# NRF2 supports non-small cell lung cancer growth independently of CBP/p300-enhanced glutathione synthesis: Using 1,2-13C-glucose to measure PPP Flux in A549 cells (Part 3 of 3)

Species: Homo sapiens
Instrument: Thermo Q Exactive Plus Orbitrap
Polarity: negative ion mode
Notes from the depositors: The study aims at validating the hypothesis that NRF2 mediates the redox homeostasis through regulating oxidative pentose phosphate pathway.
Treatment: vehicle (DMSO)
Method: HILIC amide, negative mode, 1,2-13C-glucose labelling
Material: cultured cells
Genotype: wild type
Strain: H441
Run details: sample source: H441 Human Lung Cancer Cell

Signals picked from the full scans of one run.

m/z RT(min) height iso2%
134.046 8.01 1.9e6 -
61.987 8.02 4.6e6 -
82.953 8.03 4.1e6 -
133.013 8.03 4.7e6 -
119.016 8.04 9.4e5 -
82.953 8.05 4.2e6 -
114.055 8.05 1.6e6 -
142.019 8.05 7.2e5 -
134.046 8.07 1.7e6 -
91.030 8.07 1.1e6 -
96.968 8.07 1.7e6 -
82.953 8.11 4.1e6 -
119.034 8.11 5.2e5 -
114.055 8.12 1.6e6 -
96.968 8.13 1.7e6 -
115.039 8.13 5.4e5 -
116.927 8.15 4.0e6 -
119.016 8.15 9.3e5 -
130.086 8.15 9.0e5 -
142.019 8.15 7.2e5 -
135.020 8.15 5.9e5 -
134.046 8.18 1.7e6 -
61.987 8.21 4.4e6 -
119.034 8.22 5.1e5 -
82.953 8.23 4.2e6 -
96.968 8.23 1.7e6 -
114.055 8.23 1.5e6 -
61.987 8.24 4.4e6 -
82.953 8.28 4.2e6 -
116.927 8.29 3.8e6 -
130.086 8.29 8.1e5 -
218.006 8.29 3.6e5 -
91.030 8.30 1.1e6 -
112.984 8.30 4.4e5 -
82.953 8.32 4.1e6 -
142.019 8.32 7.3e5 -
135.020 8.32 6.6e5 -
96.968 8.32 1.6e6 -
82.953 8.36 4.1e6 -
202.987 8.36 4.7e5 -
61.987 8.37 4.2e6 -
134.046 8.38 1.6e6 -
114.055 8.39 1.5e6 -
134.046 8.43 1.7e6 -
82.953 8.43 3.9e6 -
89.023 8.43 2.3e6 -
114.055 8.43 1.5e6 -
119.016 8.43 9.6e5 -
119.034 8.43 4.6e5 -
82.953 8.45 4.0e6 -
96.968 8.45 1.7e6 -
89.023 8.47 2.1e6 -
119.034 8.47 4.9e5 -
82.953 8.48 4.1e6 -
123.901 8.49 5.4e5 -
61.987 8.50 4.3e6 -
82.953 8.52 4.1e6 -
61.017 8.52 5.1e6 -
134.046 8.52 1.6e6 -
61.987 8.52 4.3e6 -
61.987 8.58 4.3e6 -
116.927 8.58 3.8e6 -
134.046 8.58 1.6e6 -
114.055 8.58 1.4e6 -
119.016 8.58 1.0e6 -
61.987 8.62 4.4e6 -
82.953 8.62 4.2e6 -
96.968 8.62 1.7e6 -
134.046 8.62 1.7e6 -
114.055 8.62 1.3e6 -
115.039 8.62 6.3e5 -
119.034 8.62 5.1e5 -
114.055 8.66 1.4e6 -
134.046 8.67 1.6e6 -
82.953 8.69 4.3e6 -
134.046 8.69 1.6e6 -
91.030 8.69 1.2e6 -
119.034 8.70 5.2e5 -
130.086 8.75 7.3e5 -
91.030 8.77 1.1e6 -
60.017 8.77 3.1e5 -
114.055 8.80 1.3e6 -
82.953 8.81 4.2e6 -
116.927 8.81 3.6e6 -
115.039 8.81 5.4e5 -
96.968 8.81 1.6e6 -
114.055 8.81 1.3e6 -
119.034 8.81 5.1e5 -
111.019 8.82 8.1e5 -
61.987 8.82 4.1e6 -
119.016 8.82 9.5e5 -
272.883 8.85 3.3e5 -
116.927 8.86 3.5e6 -
82.953 8.88 4.0e6 -
96.968 8.90 1.5e6 -
115.002 8.90 6.0e5 -
116.927 8.90 3.5e6 -
134.046 8.90 1.6e6 -
96.968 8.93 1.7e6 -
114.055 8.93 1.3e6 -
119.016 8.94 9.0e5 5
82.953 8.94 4.3e6 -
155.001 8.94 4.2e6 -
116.927 8.97 3.4e6 -
134.046 8.97 1.6e6 -
119.034 8.97 5.4e5 -
111.019 8.98 8.5e5 -
61.987 9.00 4.2e6 -
135.020 9.00 7.3e5 -
82.953 9.02 4.3e6 -
116.927 9.05 3.4e6 -
96.968 9.05 1.6e6 -
117.928 9.05 4.3e5 -
130.086 9.05 6.6e5 -
119.034 9.05 5.3e5 -
129.055 9.05 5.1e5 -
96.968 9.12 1.6e6 -
119.016 9.12 9.0e5 -
61.987 9.12 4.0e6 -
134.046 9.13 1.4e6 -
82.953 9.16 4.1e6 -
134.046 9.16 1.4e6 -
130.086 9.16 6.4e5 -
114.055 9.17 1.2e6 -
116.927 9.18 3.2e6 -
61.987 9.21 4.1e6 -
119.034 9.21 5.5e5 -
114.055 9.21 1.2e6 -
91.030 9.21 1.1e6 -
134.046 9.22 1.5e6 -
142.019 9.22 6.6e5 -
73.028 9.22 5.8e5 -
82.953 9.23 4.3e6 -
116.927 9.23 3.2e6 -
116.927 9.25 3.0e6 -
142.019 9.25 7.4e5 -
61.987 9.27 4.1e6 -
116.927 9.27 3.0e6 -
114.055 9.27 1.2e6 -
82.953 9.28 4.2e6 -
134.046 9.28 1.6e6 -
115.003 9.28 5.9e5 -
82.953 9.30 4.2e6 -
61.987 9.30 3.9e6 -
142.019 9.30 7.0e5 -
114.055 9.32 1.2e6 -
82.953 9.35 4.1e6 -
61.987 9.35 4.0e6 -
111.019 9.35 8.6e5 -
135.020 9.37 7.5e5 -
119.034 9.37 5.4e5 -
134.017 9.37 5.4e5 -
119.016 9.37 9.4e5 -
111.019 9.38 7.3e5 -
61.017 9.38 5.0e6 -
115.002 9.40 5.7e5 -
82.953 9.41 4.1e6 -
111.019 9.41 8.1e5 -
134.017 9.41 5.3e5 -
114.055 9.42 1.1e6 -
142.019 9.42 6.4e5 -
119.034 9.43 5.4e5 -
121.028 9.43 5.5e5 -
116.927 9.44 2.8e6 -
82.953 9.44 4.3e6 -
179.037 9.44 4.4e5 -
82.953 9.49 4.1e6 -
82.953 9.52 4.3e6 -
61.987 9.52 4.0e6 -
82.953 9.56 4.1e6 -
134.046 9.59 1.4e6 -
134.017 9.59 5.4e5 -
119.034 9.59 5.2e5 -
142.019 9.61 6.5e5 -
61.987 9.62 3.9e6 -
116.927 9.62 2.6e6 -
119.016 9.62 8.7e5 -
82.953 9.63 4.3e6 -
114.055 9.64 9.9e5 -
61.017 9.65 5.0e6 -
134.046 9.65 1.3e6 -
134.017 9.67 5.4e5 -
116.927 9.69 2.6e6 -
142.019 9.69 6.6e5 -
61.987 9.70 3.7e6 -
114.055 9.72 1.1e6 -
123.901 9.72 5.0e5 -
82.953 9.77 4.3e6 -
119.016 9.77 8.8e5 -
82.953 9.78 4.2e6 -
116.927 9.79 2.6e6 -
134.046 9.79 1.4e6 -
119.034 9.79 4.9e5 -
119.034 9.82 5.5e5 -
82.953 9.84 4.3e6 -
61.987 9.85 3.7e6 -
116.927 9.85 2.6e6 -
114.055 9.85 1.0e6 -
82.953 9.87 4.1e6 -
112.984 9.87 4.4e5 -
82.953 9.89 4.1e6 -
119.016 9.91 8.4e5 -
111.019 9.93 8.3e5 -
119.034 9.93 5.3e5 -
82.953 9.94 4.3e6 -
84.950 9.94 1.5e6 -
119.016 9.94 9.0e5 -
116.927 9.95 2.5e6 -
61.017 9.99 5.0e6 -
142.019 9.99 6.5e5 -
61.017 10.00 5.0e6 -
82.953 10.04 3.9e6 -
119.016 10.09 8.3e5 -
82.953 10.10 3.9e6 -
142.019 10.12 6.8e5 -
82.953 10.13 4.4e6 -
114.055 10.13 9.2e5 -
61.987 10.13 3.5e6 -
116.927 10.14 2.5e6 -
119.016 10.16 8.4e5 -
115.002 10.17 5.2e5 -
82.953 10.17 4.3e6 -
91.030 10.17 1.1e6 -
135.020 10.22 6.2e5 -
116.927 10.23 2.4e6 -
130.086 10.24 4.4e5 -
61.017 10.24 5.1e6 -
82.953 10.25 4.1e6 -
91.030 10.27 1.1e6 -
133.013 10.28 4.6e6 -
191.019 10.28 7.8e5 -
119.034 10.28 6.3e5 -
82.953 10.28 4.3e6 -
135.020 10.28 6.1e5 -
117.018 10.28 3.4e5 -
115.039 10.29 5.8e5 -
114.055 10.30 9.0e5 -
111.019 10.32 8.1e5 -
61.017 10.33 5.1e6 -
61.987 10.33 3.5e6 -
134.046 10.34 1.2e6 -
61.017 10.36 5.0e6 -
82.953 10.36 4.2e6 -
96.968 10.36 1.3e6 -
119.016 10.36 8.3e5 -
61.987 10.37 3.3e6 -
114.055 10.37 8.3e5 -
82.953 10.40 4.2e6 -
61.987 10.40 3.3e6 -
134.046 10.41 1.1e6 -
82.953 10.43 4.4e6 -
61.987 10.43 3.6e6 -
96.968 10.43 1.3e6 -
135.020 10.43 5.9e5 -
119.016 10.44 7.8e5 -
61.017 10.44 5.1e6 -
116.927 10.44 2.2e6 -
142.019 10.45 6.7e5 -
119.016 10.47 7.9e5 -
114.055 10.48 9.0e5 -
147.029 10.48 3.4e5 -
82.953 10.51 4.4e6 -
91.030 10.51 1.1e6 -
115.002 10.51 4.7e5 -
61.987 10.52 3.4e6 -
130.086 10.52 4.1e5 -
82.953 10.52 4.3e6 -
61.017 10.54 5.0e6 -
134.046 10.54 1.2e6 -
82.953 10.54 4.2e6 -
61.987 10.58 3.3e6 -
82.953 10.58 4.3e6 -
84.950 10.60 1.6e6 -
117.018 10.60 3.1e5 -
119.016 10.60 8.3e5 -
82.953 10.63 4.2e6 -
61.017 10.64 4.9e6 -
82.953 10.64 4.2e6 -
82.953 10.66 4.1e6 -
61.987 10.67 3.3e6 -
82.953 10.67 4.4e6 -
142.019 10.67 6.9e5 -
111.019 10.68 7.0e5 -
135.020 10.70 4.9e5 -
135.020 10.72 5.1e5 -
82.953 10.74 4.3e6 -
116.927 10.74 2.0e6 -
61.987 10.77 3.2e6 -
82.953 10.78 4.2e6 -
82.953 10.82 4.5e6 -
61.987 10.84 3.1e6 -
116.927 10.85 2.0e6 -
114.055 10.85 8.0e5 -
111.019 10.86 7.2e5 -
61.017 10.88 4.8e6 -
61.987 10.88 3.3e6 -
61.017 10.89 4.8e6 -
82.953 10.91 4.3e6 -
119.016 10.93 8.0e5 -
82.953 10.93 4.3e6 -
84.950 10.97 1.6e6 -
135.020 10.98 4.8e5 -
61.987 11.00 3.2e6 -
61.017 11.01 4.9e6 -
82.953 11.01 4.2e6 -
82.953 11.05 4.2e6 -
119.016 11.05 8.0e5 -
116.927 11.06 1.9e6 -
82.953 11.07 4.2e6 -
82.953 11.09 4.2e6 -
61.987 11.09 3.1e6 -
61.017 11.10 5.0e6 -
89.023 11.11 2.2e6 -
61.017 11.11 5.1e6 -
135.020 11.12 4.0e5 -
84.950 11.12 1.6e6 -
123.901 11.12 4.2e5 -
82.953 11.13 4.3e6 -
193.026 11.13 3.5e5 -
133.013 11.17 3.5e6 -
134.046 11.18 1.0e6 -
119.016 11.18 7.6e5 -
115.039 11.19 5.8e5 -
119.016 11.20 7.6e5 -
82.953 11.21 4.3e6 -
119.016 11.21 7.4e5 -
143.070 11.21 4.2e5 -
135.020 11.21 4.3e5 -
91.030 11.22 1.0e6 -
61.987 11.23 3.1e6 -
82.953 11.25 4.4e6 -
61.987 11.26 3.1e6 -
82.953 11.27 4.1e6 -
133.013 11.28 3.3e6 -
91.030 11.28 1.0e6 -
111.019 11.29 6.6e5 -
61.987 11.29 3.2e6 -
116.927 11.29 1.8e6 -
84.950 11.29 1.6e6 -
142.019 11.29 7.0e5 -
82.953 11.33 4.3e6 -
119.034 11.33 6.2e5 -
61.017 11.33 5.0e6 -
82.953 11.37 4.4e6 -
60.017 11.38 3.5e5 -
116.927 11.39 1.8e6 -
84.950 11.39 1.5e6 -
135.020 11.39 4.3e5 -
111.019 11.40 6.9e5 -
61.987 11.40 3.0e6 -
119.016 11.40 7.7e5 -
61.987 11.45 3.1e6 -
115.039 11.46 5.4e5 -
133.013 11.47 3.2e6 -
82.953 11.48 4.1e6 -
119.016 11.48 7.3e5 -
61.017 11.49 4.8e6 -
142.019 11.49 6.1e5 -
84.950 11.50 1.5e6 -
119.016 11.52 8.3e5 -
84.950 11.53 1.5e6 -
115.039 11.56 5.3e5 -
82.953 11.57 4.6e6 -
135.020 11.57 3.8e5 -
61.017 11.59 5.1e6 -
61.987 11.59 3.1e6 -
111.019 11.61 6.6e5 -
61.987 11.62 3.1e6 -
133.013 11.65 2.9e6 -
82.953 11.67 4.3e6 -
61.987 11.69 3.1e6 -
84.950 11.69 1.6e6 -
142.019 11.69 6.8e5 -
82.953 11.71 4.4e6 -
135.020 11.71 4.0e5 -
115.039 11.71 5.6e5 -
61.987 11.75 3.2e6 -
119.016 11.78 7.8e5 -
84.950 11.79 1.6e6 -
135.020 11.80 3.5e5 -
61.017 11.82 4.9e6 -
135.020 11.83 3.5e5 -
82.953 11.87 4.6e6 -
61.987 11.89 2.9e6 -
111.019 11.89 7.1e5 -
119.016 11.90 7.8e5 -
135.020 11.90 3.4e5 -
135.020 11.95 3.5e5 -
61.987 11.97 3.0e6 -
115.039 11.97 5.8e5 -
119.016 12.00 8.1e5 -
61.987 12.02 3.0e6 -
82.953 12.06 4.4e6 -
119.016 12.06 7.6e5 5
135.020 12.06 3.6e5 -
61.987 12.07 3.0e6 -
61.987 12.10 3.0e6 -
82.953 12.11 4.5e6 -
133.013 12.12 2.7e6 -
119.016 12.12 8.0e5 -
